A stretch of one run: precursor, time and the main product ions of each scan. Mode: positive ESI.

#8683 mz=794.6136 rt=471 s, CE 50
Ion m/z,rel. int.
122.9244,100
128.9706,37
170.1595,41
206.8856,82
512.9994,45

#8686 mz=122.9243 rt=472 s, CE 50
Ion m/z,rel. int.
40.7855,22
76.0940,100
80.0495,68
103.4102,21
115.7569,19

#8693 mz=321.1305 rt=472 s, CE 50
Ion m/z,rel. int.
53.2719,82
54.2872,82
55.9155,91
92.3044,80
95.0066,88
114.8529,100
249.5274,91

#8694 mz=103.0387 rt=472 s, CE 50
Ion m/z,rel. int.
46.3458,32
47.2047,31
50.2773,34
52.4435,30
53.7592,31
55.1156,34
58.0652,87
86.0965,100

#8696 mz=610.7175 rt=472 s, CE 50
Ion m/z,rel. int.
90.2561,97
142.4841,100
171.7506,95
214.9836,94

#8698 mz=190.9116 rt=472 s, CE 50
Ion m/z,rel. int.
117.9613,100
137.9141,94

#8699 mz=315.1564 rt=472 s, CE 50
Ion m/z,rel. int.
50.4016,99
62.6835,100
68.1175,89
83.5269,86
120.3137,84

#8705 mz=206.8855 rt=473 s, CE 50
Ion m/z,rel. int.
47.2249,33
59.0008,30
84.9986,31
122.9248,100

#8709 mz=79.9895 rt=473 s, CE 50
Ion m/z,rel. int.
41.6972,100
54.6982,74
77.7315,88

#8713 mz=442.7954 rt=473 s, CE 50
Ion m/z,rel. int.
111.0660,56
122.9245,100
265.0569,46
327.2561,42
417.7687,43

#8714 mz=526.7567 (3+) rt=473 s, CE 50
Ion m/z,rel. int.
326.0106,90
383.4624,100
1104.2592,96

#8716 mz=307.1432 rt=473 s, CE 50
Ion m/z,rel. int.
50.3963,65
70.1437,64
84.8135,61
261.1392,100
268.7129,79

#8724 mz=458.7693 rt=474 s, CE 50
Ion m/z,rel. int.
54.0378,45
122.9250,100
127.9504,31
150.0948,28
392.3235,32

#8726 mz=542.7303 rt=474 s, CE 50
Ion m/z,rel. int.
89.5553,27
122.9250,100
206.8842,46
491.9428,28

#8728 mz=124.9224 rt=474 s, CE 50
Ion m/z,rel. int.
40.9612,100
107.0605,82

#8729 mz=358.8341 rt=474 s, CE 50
Ion m/z,rel. int.
57.7781,100
61.4222,91
77.8361,97
87.7204,85
122.9248,79

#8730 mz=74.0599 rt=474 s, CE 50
Ion m/z,rel. int.
46.0651,100
74.0600,8

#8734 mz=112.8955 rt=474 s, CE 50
Ion m/z,rel. int.
44.0492,14
70.0651,88
96.0807,100
112.8955,37

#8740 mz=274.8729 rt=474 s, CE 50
Ion m/z,rel. int.
61.6903,46
71.7992,35
102.4122,39
122.9249,100
123.9864,42
203.9239,38

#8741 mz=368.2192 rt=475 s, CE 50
Ion m/z,rel. int.
61.8725,92
67.3495,90
157.4154,87
186.6742,86
235.4350,97
300.3041,100

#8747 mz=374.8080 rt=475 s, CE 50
Ion m/z,rel. int.
60.8267,95
229.8520,89
234.7511,100
260.0949,92

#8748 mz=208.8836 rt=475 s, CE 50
Ion m/z,rel. int.
52.7085,73
55.7730,83
115.4734,73
116.3249,100
117.3869,78
145.6206,86
167.9275,67
180.5120,68

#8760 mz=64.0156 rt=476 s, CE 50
Ion m/z,rel. int.
40.7461,87
40.7821,92
41.2699,87
42.5242,85
45.5472,85
46.7529,88
55.7845,93
56.9435,86
59.2796,84
61.1685,100

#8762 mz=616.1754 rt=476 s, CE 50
Ion m/z,rel. int.
138.9153,13
152.8739,13
483.1243,22
497.1432,54
498.1497,96
557.1630,84
605.7935,14
616.1802,100

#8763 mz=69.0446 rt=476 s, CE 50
Ion m/z,rel. int.
44.5908,15
59.9414,13
64.6950,16
69.0448,100

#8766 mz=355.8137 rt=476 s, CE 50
Ion m/z,rel. int.
62.8268,74
70.7761,78
85.2038,72
229.4053,76
281.3430,89
294.4145,100

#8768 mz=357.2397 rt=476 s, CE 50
Ion m/z,rel. int.
52.0107,88
82.9765,100
85.9638,83
88.0175,81
97.0302,81
98.1225,79
168.1266,84
215.9471,80
219.9061,88
234.0645,91

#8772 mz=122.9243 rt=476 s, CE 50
Ion m/z,rel. int.
45.9122,14
76.0942,100
80.0493,44

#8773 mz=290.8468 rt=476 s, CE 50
Ion m/z,rel. int.
54.9556,15
61.6152,15
93.4022,15
122.9245,100
270.0240,16

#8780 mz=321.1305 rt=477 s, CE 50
Ion m/z,rel. int.
58.3491,77
59.1864,100
69.7036,82

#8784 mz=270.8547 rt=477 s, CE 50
Ion m/z,rel. int.
55.1624,87
59.4344,92
61.3816,100
102.4359,87

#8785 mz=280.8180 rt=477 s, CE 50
Ion m/z,rel. int.
52.5912,70
112.8959,100
166.6573,72
229.0411,70
276.3520,67

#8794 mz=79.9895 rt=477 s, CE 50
Ion m/z,rel. int.
44.4321,90
54.3045,100
74.5499,85

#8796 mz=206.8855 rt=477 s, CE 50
Ion m/z,rel. int.
46.4734,100
47.5932,80
47.7449,81
77.2714,78
94.5314,78
97.4859,88
131.3932,95

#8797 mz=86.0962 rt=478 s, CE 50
Ion m/z,rel. int.
44.0494,54
86.0964,100

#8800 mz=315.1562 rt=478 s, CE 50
Ion m/z,rel. int.
64.7615,79
67.5208,90
67.5971,100
115.3648,89
148.9063,79
168.3696,71
207.1600,75
225.1001,77

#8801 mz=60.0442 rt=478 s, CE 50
Ion m/z,rel. int.
42.0338,3
43.0178,33
60.0443,100

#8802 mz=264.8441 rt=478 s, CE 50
Ion m/z,rel. int.
55.7323,58
112.8957,100
122.3385,62
122.6028,66

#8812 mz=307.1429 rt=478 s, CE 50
Ion m/z,rel. int.
143.1215,35
185.0371,36
187.0536,77
259.1230,49
261.1386,100

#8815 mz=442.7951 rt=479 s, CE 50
Ion m/z,rel. int.
57.5767,84
77.9566,83
81.7880,85
179.8443,81
230.5422,100
380.7186,84

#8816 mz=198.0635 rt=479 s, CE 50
Ion m/z,rel. int.
49.7920,98
54.7094,87
77.0051,94
90.0669,84
101.9566,100
108.5455,84

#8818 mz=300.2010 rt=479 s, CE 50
Ion m/z,rel. int.
60.1234,87
73.2695,89
114.4537,98
120.7109,100
188.5854,99
278.3025,88

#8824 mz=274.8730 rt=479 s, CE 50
Ion m/z,rel. int.
73.7963,82
83.4510,87
88.4296,80
92.3965,89
122.9245,100

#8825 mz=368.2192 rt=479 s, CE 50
Ion m/z,rel. int.
56.9534,100
143.5229,88
176.8885,99

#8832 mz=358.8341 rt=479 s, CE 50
Ion m/z,rel. int.
80.5813,83
82.1756,85
189.4466,100
209.6002,87
297.7567,89

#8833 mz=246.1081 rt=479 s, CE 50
Ion m/z,rel. int.
60.0808,100
66.7719,76
79.9431,77
88.8441,77
123.9904,84
156.2993,81

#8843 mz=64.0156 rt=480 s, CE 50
Ion m/z,rel. int.
52.0569,93
52.0599,100

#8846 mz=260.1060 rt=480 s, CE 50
Ion m/z,rel. int.
60.0808,29
84.9555,24
142.0197,48
201.0932,100

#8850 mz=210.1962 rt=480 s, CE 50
Ion m/z,rel. int.
47.7131,92
90.2878,99
139.1230,100
172.0856,93

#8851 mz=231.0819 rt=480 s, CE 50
Ion m/z,rel. int.
67.5771,54
84.0805,100
117.9311,59
176.3187,55

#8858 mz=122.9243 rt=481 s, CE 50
Ion m/z,rel. int.
63.9191,26
76.0943,100
80.0495,94

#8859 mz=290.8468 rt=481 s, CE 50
Ion m/z,rel. int.
55.9980,42
60.4116,40
91.3975,48
122.9240,100

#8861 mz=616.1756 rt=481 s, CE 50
Ion m/z,rel. int.
147.1564,12
312.0738,14
483.1310,19
497.1469,37
498.1496,90
557.1624,64
616.1769,100

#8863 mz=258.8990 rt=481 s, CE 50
Ion m/z,rel. int.
59.9347,93
72.8715,95
73.4828,97
93.3986,96
183.0453,100
198.1918,96

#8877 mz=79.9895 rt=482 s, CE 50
Ion m/z,rel. int.
48.0075,100
58.2177,90

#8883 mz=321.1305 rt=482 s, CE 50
Ion m/z,rel. int.
97.0320,100
118.9220,90
252.9440,100

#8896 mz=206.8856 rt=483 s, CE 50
Ion m/z,rel. int.
60.0134,83
65.0669,85
74.0561,92
82.9907,96
94.9274,90
94.9345,100
110.1497,84
130.0144,92
170.9467,85
194.1891,82

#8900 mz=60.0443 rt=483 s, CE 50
Ion m/z,rel. int.
42.0337,2
43.0178,39
53.2043,1
60.0443,100

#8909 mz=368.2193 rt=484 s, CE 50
Ion m/z,rel. int.
60.2495,100
76.2274,91
79.2609,87

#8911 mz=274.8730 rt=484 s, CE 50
Ion m/z,rel. int.
60.3210,47
60.7557,48
122.9242,100
132.4192,46
261.5152,45

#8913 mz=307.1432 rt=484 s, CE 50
Ion m/z,rel. int.
120.9069,39
156.2839,40
187.0540,48
261.1381,100

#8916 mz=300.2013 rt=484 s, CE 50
Ion m/z,rel. int.
58.5577,100
64.6580,80
87.6577,92
103.4820,87
114.9298,88
121.9137,72
130.7231,97
131.6161,96
193.1277,98

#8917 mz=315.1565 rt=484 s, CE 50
Ion m/z,rel. int.
63.6317,87
98.7470,80
118.5324,80
169.4007,100
274.5806,99

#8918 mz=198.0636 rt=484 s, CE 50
Ion m/z,rel. int.
49.5448,83
51.7794,74
54.1808,82
77.8327,89
106.4821,72
106.8172,83
169.8305,100

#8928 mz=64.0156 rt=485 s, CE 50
Ion m/z,rel. int.
51.5912,100

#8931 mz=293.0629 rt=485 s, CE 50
Ion m/z,rel. int.
58.7426,89
60.2572,100
100.6564,92

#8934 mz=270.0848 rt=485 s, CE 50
Ion m/z,rel. int.
56.9654,93
91.5858,100
160.6413,97
234.8909,97

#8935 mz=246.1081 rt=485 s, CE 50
Ion m/z,rel. int.
155.8574,76
229.0805,78
241.1681,100
246.1054,89

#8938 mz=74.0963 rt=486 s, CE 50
Ion m/z,rel. int.
46.0650,11
74.0964,100

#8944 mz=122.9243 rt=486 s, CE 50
Ion m/z,rel. int.
74.0607,33
76.0942,100
80.0497,71

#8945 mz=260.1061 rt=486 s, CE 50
Ion m/z,rel. int.
56.0605,9
60.0807,13
142.0199,21
201.0926,100

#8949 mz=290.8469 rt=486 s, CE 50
Ion m/z,rel. int.
71.0752,68
103.1087,75
122.9244,100
131.0328,74

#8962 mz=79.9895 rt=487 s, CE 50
Ion m/z,rel. int.
44.2068,85
44.4801,87
47.2978,100
59.1206,93
76.6582,82

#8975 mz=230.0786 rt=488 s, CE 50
Ion m/z,rel. int.
69.3253,100

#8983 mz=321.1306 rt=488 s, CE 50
Ion m/z,rel. int.
63.9889,100
78.9954,88
98.9939,89
104.8824,91
129.1708,86
153.8346,94
188.0936,86
192.1117,90
220.1970,89
281.7924,89

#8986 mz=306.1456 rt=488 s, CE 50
Ion m/z,rel. int.
61.9787,84
94.8561,100
109.9657,82
131.8788,90

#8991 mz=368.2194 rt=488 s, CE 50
Ion m/z,rel. int.
60.0200,73
89.1931,86
104.8395,75
106.3630,82
112.2956,100
119.3887,77
139.3857,76
232.9142,80

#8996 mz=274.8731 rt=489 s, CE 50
Ion m/z,rel. int.
79.3212,77
122.9249,100
157.3515,75
181.3825,76

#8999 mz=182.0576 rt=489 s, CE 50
Ion m/z,rel. int.
43.7261,60
46.3510,50
59.3569,58
113.4336,52
123.5390,55
139.1232,100
148.2403,54

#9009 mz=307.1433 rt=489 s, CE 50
Ion m/z,rel. int.
51.0021,30
76.0080,27
95.8837,33
179.0183,32
187.0536,65
261.1367,100

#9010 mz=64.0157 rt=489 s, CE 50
Ion m/z,rel. int.
45.2246,100
57.7661,100

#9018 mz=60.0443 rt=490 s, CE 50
Ion m/z,rel. int.
42.0338,3
43.0178,34
49.3124,1
60.0443,100

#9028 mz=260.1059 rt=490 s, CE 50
Ion m/z,rel. int.
56.2018,10
60.0808,21
64.2098,11
74.7644,10
142.0201,20
185.6572,12
201.0934,100

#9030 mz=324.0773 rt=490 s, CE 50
Ion m/z,rel. int.
78.0130,31
122.1177,34
222.0464,100
245.8317,32

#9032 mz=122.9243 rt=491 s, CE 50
Ion m/z,rel. int.
76.0942,100
78.9308,20
80.0496,39

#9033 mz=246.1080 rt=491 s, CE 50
Ion m/z,rel. int.
93.9803,90
108.2327,100
130.2673,79
175.6601,82

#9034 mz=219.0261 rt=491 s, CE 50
Ion m/z,rel. int.
52.3366,70
66.1433,78
72.7228,78
75.7689,86
83.1287,78
85.4518,81
173.1798,75
199.9711,100

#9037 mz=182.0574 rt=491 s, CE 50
Ion m/z,rel. int.
60.0806,36
72.0807,100
96.0811,37
113.1074,67

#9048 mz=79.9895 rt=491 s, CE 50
Ion m/z,rel. int.
40.5735,100
49.2616,87
62.1845,80

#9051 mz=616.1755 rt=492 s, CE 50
Ion m/z,rel. int.
239.9442,12
497.1419,32
498.1472,63
557.1633,72
616.1752,100

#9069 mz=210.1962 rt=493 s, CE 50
Ion m/z,rel. int.
48.7010,82
69.1219,78
97.0762,100
120.4281,87
129.7640,91

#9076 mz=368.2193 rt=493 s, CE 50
Ion m/z,rel. int.
68.9017,77
91.1750,81
146.7013,92
251.5874,100

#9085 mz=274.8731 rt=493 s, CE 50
Ion m/z,rel. int.
51.2623,94
53.5445,95
68.9074,84
80.5837,100
154.8960,87

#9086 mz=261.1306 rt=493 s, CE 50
Ion m/z,rel. int.
56.3948,46
56.7980,47
104.6385,43
261.1325,100

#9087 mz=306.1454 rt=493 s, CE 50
Ion m/z,rel. int.
53.3672,70
94.4309,69
94.8797,74
143.6699,69
260.1431,100

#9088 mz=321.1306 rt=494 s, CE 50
Ion m/z,rel. int.
90.4022,93
95.0198,96
179.0025,94
231.6351,100

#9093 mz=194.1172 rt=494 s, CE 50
Ion m/z,rel. int.
44.7639,11
45.0334,100
47.5156,14
58.4678,12
75.5248,14
88.4454,14
89.0597,23
135.0439,16

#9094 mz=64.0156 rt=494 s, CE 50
Ion m/z,rel. int.
47.7475,100
53.2208,85

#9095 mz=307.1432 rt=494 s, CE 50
Ion m/z,rel. int.
63.0844,26
73.9302,28
175.0281,27
185.0360,35
187.0526,33
261.1391,100

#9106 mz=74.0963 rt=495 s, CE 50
Ion m/z,rel. int.
46.0651,10
74.0964,100

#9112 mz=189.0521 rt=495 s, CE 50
Ion m/z,rel. int.
69.9171,100
84.0813,81
91.1215,76
94.1244,87
135.1343,69

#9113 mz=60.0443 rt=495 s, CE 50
Ion m/z,rel. int.
42.0338,3
43.0178,31
60.0443,100

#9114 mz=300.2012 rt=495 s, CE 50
Ion m/z,rel. int.
58.7311,89
59.6689,87
60.3587,82
137.2926,93
144.1407,94
163.7262,100
233.1707,91
269.4755,94

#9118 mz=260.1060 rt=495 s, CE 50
Ion m/z,rel. int.
120.9930,37
201.0934,100
207.8412,33
210.2044,44

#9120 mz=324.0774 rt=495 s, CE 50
Ion m/z,rel. int.
54.9524,77
67.9416,75
73.9406,100
82.9763,84
99.9477,74
110.8645,79
122.8633,91
141.1675,74
203.0122,75
255.0146,77

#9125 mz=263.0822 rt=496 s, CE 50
Ion m/z,rel. int.
85.0284,100
133.0963,71
208.9353,70

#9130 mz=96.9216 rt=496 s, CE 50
Ion m/z,rel. int.
43.9990,100
76.4724,87

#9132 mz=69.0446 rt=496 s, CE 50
Ion m/z,rel. int.
40.7535,9
50.2429,11
51.9928,9
69.0447,100

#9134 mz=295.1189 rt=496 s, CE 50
Ion m/z,rel. int.
51.1689,82
52.5792,80
61.4245,81
67.1906,75
69.1526,98
87.8514,79
100.8603,79
118.7921,100
127.7937,91
230.4066,85

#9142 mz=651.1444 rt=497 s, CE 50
Ion m/z,rel. int.
95.2426,81
108.6595,77
148.0852,82
354.5083,97
464.8992,100

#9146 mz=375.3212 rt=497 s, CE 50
Ion m/z,rel. int.
51.3774,77
52.7981,85
53.8075,78
284.6621,100
365.9554,81

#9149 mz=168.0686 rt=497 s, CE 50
Ion m/z,rel. int.
65.6660,81
168.0684,100

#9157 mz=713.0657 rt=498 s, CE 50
Ion m/z,rel. int.
93.9355,54
285.0457,100
521.8635,59
536.9457,50

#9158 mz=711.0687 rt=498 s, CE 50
Ion m/z,rel. int.
117.4997,100
121.4651,97
320.2625,94
475.6239,94

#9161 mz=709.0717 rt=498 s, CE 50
Ion m/z,rel. int.
75.3364,78
115.5476,89
287.9951,80
558.5053,100
609.3140,82

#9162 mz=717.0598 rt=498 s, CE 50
Ion m/z,rel. int.
79.5007,100
94.3597,80
132.6680,83
155.8505,72

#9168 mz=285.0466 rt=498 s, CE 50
Ion m/z,rel. int.
82.7590,71
104.7056,79
108.2379,71
140.3185,77
203.5070,100
240.3854,72
269.2994,74

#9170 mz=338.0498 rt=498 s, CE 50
Ion m/z,rel. int.
52.9579,88
121.0452,100
122.1026,87
288.1954,96

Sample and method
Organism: Homo sapiens (uninfected)
Acquired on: Thermo Orbitrap Exploris 240
This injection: time: 8 h; material: red blood cells; treatment: vehicle (DMSO); health: uninfected; chromatography: HILIC; Atlantis Premier BEH Z-HILIC (100 x 2.1mm, 1.7um)
Title: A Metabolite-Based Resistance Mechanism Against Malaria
